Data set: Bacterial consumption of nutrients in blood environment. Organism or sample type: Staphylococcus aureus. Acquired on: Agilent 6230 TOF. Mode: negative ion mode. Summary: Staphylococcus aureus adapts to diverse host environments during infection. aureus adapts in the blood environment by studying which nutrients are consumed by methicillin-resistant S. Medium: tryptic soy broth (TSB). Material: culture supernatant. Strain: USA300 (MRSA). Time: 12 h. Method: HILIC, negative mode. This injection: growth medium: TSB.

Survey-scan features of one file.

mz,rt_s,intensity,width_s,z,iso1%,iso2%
376.053,169,9.2e3,14,-,-,-
138.859,169,7.8e3,29,-,-,-
933.168,169,7.7e3,13,-,-,-
356.017,169,6.6e3,12,-,-,-
252.912,169,6.5e3,5,-,-,-
370.043,170,3.6e4,13,-,-,-
154.966,170,1.1e4,94,-,-,-
715.232,170,9.6e3,15,1,40,-
610.142,170,5.5e3,17,-,-,-
386.035,170,5.3e3,9,-,-,-
294.066,171,3.4e4,13,-,-,-
395.060,171,1.9e4,20,-,-,-
652.799,171,1.9e4,28,-,-,-
455.112,171,1.3e4,41,-,-,-
582.283,171,9.2e3,16,-,-,-
319.088,171,8.7e3,11,-,-,-
338.074,171,8.7e3,15,-,-,-
362.026,171,8.6e3,44,-,-,-
295.063,171,8.4e3,14,-,-,-
326.133,171,6.7e3,16,-,-,-
225.059,171,6.0e3,17,-,-,-
440.087,171,5.9e3,8,-,-,-
362.110,171,5.1e3,11,-,-,-
385.135,172,2.7e4,15,1,23,-
406.075,172,2.7e4,25,-,-,-
271.990,172,2.5e4,42,-,-,-
137.967,172,1.9e4,116,-,-,-
485.123,172,1.6e4,24,-,-,-
554.182,172,1.3e4,20,-,-,-
426.159,172,1.0e4,20,-,-,-
388.065,172,9.8e3,27,1,33,-
395.117,172,9.7e3,9,-,-,-
772.758,172,7.3e3,25,-,-,-
428.116,172,7.1e3,12,-,-,-
240.994,172,6.5e3,11,-,-,-
421.020,172,6.3e3,16,-,-,-
456.142,172,6.2e3,8,-,-,-
367.093,172,5.6e3,13,-,-,-
429.109,172,5.2e3,11,-,-,-
709.243,173,1.7e4,15,1,45,-
234.035,173,1.7e4,10,-,-,-
312.059,173,1.3e4,11,-,-,-
371.046,173,9.8e3,14,-,-,-
674.781,173,8.6e3,39,-,-,-
1005.127,173,8.3e3,16,-,-,-
126.997,173,5.3e3,32,-,-,-
216.927,174,1.7e4,65,-,-,-
336.886,174,1.4e4,55,-,-,-
515.135,174,8.9e3,19,-,-,-
1103.106,174,6.0e3,12,-,-,-
539.137,174,5.2e3,15,-,-,-
765.211,175,3.4e4,15,1,32,-
246.064,175,2.7e4,11,-,-,-
611.265,175,2.7e4,14,1,44,-
434.863,175,2.1e4,42,-,-,-
554.822,175,1.8e4,30,-,-,-
885.169,175,1.7e4,14,1,31,-
308.085,175,1.3e4,9,-,-,-
248.059,175,1.1e4,4,-,-,-
576.804,175,8.7e3,40,-,-,-
417.074,175,8.3e3,21,-,-,-
1037.997,175,7.5e3,19,-,-,-
113.934,175,6.4e3,35,-,-,-
410.157,175,6.0e3,6,-,-,-
486.139,175,5.7e3,7,-,-,-
1027.105,175,5.7e3,13,-,-,-
462.171,175,5.6e3,13,-,-,-
445.098,175,5.5e3,16,-,-,-
169.833,175,5.1e3,30,-,-,-
279.049,176,1.6e4,10,-,-,-
689.217,176,1.2e4,16,1,37,-
456.845,176,1.1e4,45,-,-,-
130.927,176,1.0e4,72,-,-,-
907.149,176,9.3e3,16,-,-,-
371.115,176,8.8e3,12,-,-,-
570.152,176,6.7e3,8,-,-,-
373.056,176,5.6e3,22,-,-,-
492.182,176,5.4e3,26,-,-,-
787.193,177,2.0e4,16,1,34,-
504.151,177,6.7e3,23,-,-,-
516.149,177,6.2e3,10,-,-,-
387.123,177,5.2e3,7,-,-,-
573.236,177,5.2e3,18,-,-,-
124.998,178,1.6e4,72,-,-,-
601.141,178,1.0e4,6,-,-,-
456.146,178,8.8e3,5,-,-,-
295.015,178,8.6e3,7,-,-,-
644.286,178,7.9e3,12,-,-,-
397.085,178,6.8e3,14,-,-,-
297.068,178,6.6e3,8,-,-,-
527.242,178,5.9e3,18,-,-,-
556.145,178,5.7e3,45,-,-,-
182.030,178,5.7e3,50,-,-,-
526.131,179,1.1e4,24,1,37,-
809.174,179,7.6e3,16,-,-,-
181.022,179,7.2e3,93,-,-,-
627.216,179,6.1e3,16,-,-,-
571.240,179,6.1e3,10,-,-,-
509.069,179,5.8e3,6,-,-,-
659.952,180,1.9e4,18,-,-,-
496.240,180,7.1e3,13,-,-,-
516.141,180,6.8e3,10,-,-,-
496.145,180,6.8e3,21,-,-,-
581.198,180,5.6e3,17,-,-,-
298.044,181,2.3e4,12,-,-,-
580.200,181,1.2e4,17,1,48,-
779.912,181,9.1e3,19,-,-,-
418.004,181,8.1e3,10,-,-,-
173.009,181,7.8e3,67,-,-,-
244.065,181,7.6e3,10,-,-,-
373.062,181,5.6e3,24,-,-,-
204.971,181,5.5e3,105,-,-,-
696.233,181,5.2e3,11,-,-,-
539.993,182,2.7e4,16,1,16,-
236.044,182,2.4e4,11,-,-,-
441.103,182,2.4e4,46,-,-,-
545.117,182,1.2e4,9,-,-,-
308.096,182,1.1e4,19,-,-,-
471.113,182,9.9e3,28,-,-,-
200.066,182,8.7e3,10,-,-,-
914.305,182,7.2e3,12,1,67,-
314.055,182,7.1e3,40,-,-,-
210.034,182,5.4e3,39,-,-,-
561.975,183,2.1e4,20,1,20,-
264.942,183,1.0e4,10,-,-,-
434.142,183,8.3e3,18,-,-,-
269.129,183,5.9e3,27,-,-,-
482.222,184,2.3e4,15,1,34,-
466.229,184,1.1e4,15,1,39,-
672.182,184,6.3e3,11,-,-,-
463.999,185,1.6e4,19,-,-,-
564.207,185,1.5e4,14,1,38,-
681.934,185,1.3e4,21,-,-,-
540.151,185,1.2e4,24,-,-,-
583.957,185,1.2e4,23,-,-,-
140.931,185,1.1e4,102,-,-,-
689.087,185,1.1e4,15,1,37,-
426.134,185,1.0e4,12,-,-,-
350.039,185,1.0e4,14,-,-,-
457.100,185,9.6e3,18,-,-,-
518.198,185,9.6e3,14,-,-,-
412.029,185,8.1e3,27,-,-,-
423.141,185,7.7e3,17,-,-,-
427.093,185,7.7e3,19,-,-,-
486.169,185,6.5e3,4,-,-,-
501.128,185,6.4e3,16,-,-,-
523.088,185,6.1e3,9,-,-,-
570.144,185,5.2e3,6,-,-,-
449.069,185,5.2e3,9,-,-,-
703.916,186,9.4e3,25,-,-,-
197.806,186,7.5e3,47,-,-,-
801.893,187,7.9e3,20,-,-,-
355.083,187,7.3e3,7,-,-,-
402.000,188,1.0e4,29,-,-,-
275.065,188,8.8e3,27,-,-,-
464.126,188,6.5e3,10,-,-,-
554.161,188,5.4e3,13,-,-,-
421.018,188,5.2e3,12,-,-,-
1066.928,189,2.0e4,75,-,-,-
567.186,189,1.2e4,15,-,-,-
252.907,189,1.0e4,60,-,-,-
448.080,189,6.6e3,19,-,-,-
388.074,189,6.5e3,10,-,-,-
428.150,189,6.5e3,21,-,-,-
350.097,190,1.6e4,36,-,-,-
303.086,190,1.2e4,21,-,-,-
386.082,190,1.1e4,9,-,-,-
521.956,190,7.2e3,32,-,-,-
639.304,190,6.3e3,23,-,-,-
317.033,190,5.6e3,15,-,-,-
828.230,191,9.4e3,31,-,-,-
182.028,191,7.6e3,17,-,-,-
480.161,191,7.5e3,22,-,-,-
509.088,191,7.0e3,10,-,-,-
906.457,191,6.8e3,18,1,55,-
195.810,191,6.3e3,46,-,-,-
653.316,191,6.2e3,27,-,-,-
488.178,191,5.8e3,8,-,-,-
504.159,191,5.4e3,11,-,-,-
240.995,191,5.4e3,17,-,-,-
366.161,192,9.0e3,11,-,-,-
451.127,192,8.5e3,11,-,-,-
328.185,192,7.0e3,32,-,-,-
588.253,192,6.7e3,46,-,-,-
84.976,192,5.8e3,64,-,-,-
871.321,192,5.6e3,16,-,-,-
223.044,192,5.6e3,27,-,-,-
315.047,192,5.5e3,14,-,-,-
701.194,192,5.4e3,12,-,-,-
458.161,193,1.1e4,15,-,-,-
1021.618,193,7.0e3,13,-,-,-
450.146,193,6.6e3,11,-,-,-
849.338,194,2.2e4,17,1,42,15
439.091,194,1.8e4,41,-,-,-
409.116,194,1.7e4,28,-,-,-
136.972,194,1.4e4,116,-,-,-
263.078,194,9.0e3,7,-,-,-
512.109,194,8.7e3,28,-,-,-
603.240,194,8.7e3,32,-,-,-
333.094,194,8.2e3,18,-,-,-
